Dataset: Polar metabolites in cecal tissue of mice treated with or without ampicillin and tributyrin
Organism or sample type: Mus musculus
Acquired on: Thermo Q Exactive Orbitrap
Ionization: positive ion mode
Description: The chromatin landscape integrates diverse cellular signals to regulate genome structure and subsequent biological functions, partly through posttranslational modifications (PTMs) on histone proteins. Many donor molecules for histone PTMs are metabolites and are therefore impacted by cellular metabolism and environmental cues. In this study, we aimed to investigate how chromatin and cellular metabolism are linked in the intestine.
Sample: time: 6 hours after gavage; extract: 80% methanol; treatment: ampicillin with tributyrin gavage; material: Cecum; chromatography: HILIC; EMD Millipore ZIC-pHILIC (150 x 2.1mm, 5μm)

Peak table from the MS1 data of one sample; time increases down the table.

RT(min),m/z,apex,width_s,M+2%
4.38,94.929,5.4e4,68,-
4.38,835.532,5.6e5,39,-
4.38,866.582,9.3e4,37,-
4.38,574.491,9.0e4,22,-
4.38,856.580,8.7e4,31,-
4.41,144.927,5.3e4,75,-
4.41,597.487,3.0e5,41,-
4.41,655.565,7.7e4,48,-
4.41,809.517,6.2e4,26,-
4.44,840.573,5.5e5,40,-
4.44,854.573,4.2e5,40,-
4.44,864.567,2.4e5,41,-
4.44,589.519,9.2e4,29,-
4.44,609.468,7.9e4,53,-
4.44,606.449,7.8e4,44,-
4.47,234.134,6.5e4,20,-
4.47,208.154,5.5e4,48,-
4.51,865.574,1.0e5,44,-
4.53,204.105,1.5e5,18,-
4.54,721.585,3.4e5,46,-
4.54,580.433,2.8e5,40,-
4.54,855.577,1.9e5,35,-
4.54,573.487,1.8e5,42,-
4.54,454.389,1.4e5,44,-
4.57,549.487,1.5e5,35,-
4.57,452.373,1.3e5,37,-
4.57,844.605,1.0e5,35,-
4.57,826.545,6.0e4,22,-
4.57,594.449,6.0e4,35,-
4.57,791.624,5.4e4,24,-
4.57,843.664,5.3e4,35,-
4.57,650.439,5.3e4,13,-
4.60,841.577,3.0e5,37,-
4.60,815.561,2.5e5,31,-
4.60,585.270,1.1e5,24,-
4.60,820.620,5.3e4,11,-
4.62,382.143,9.4e4,26,-
4.63,475.325,2.7e5,52,-
4.63,810.527,1.5e5,37,-
4.63,491.299,1.0e5,15,-
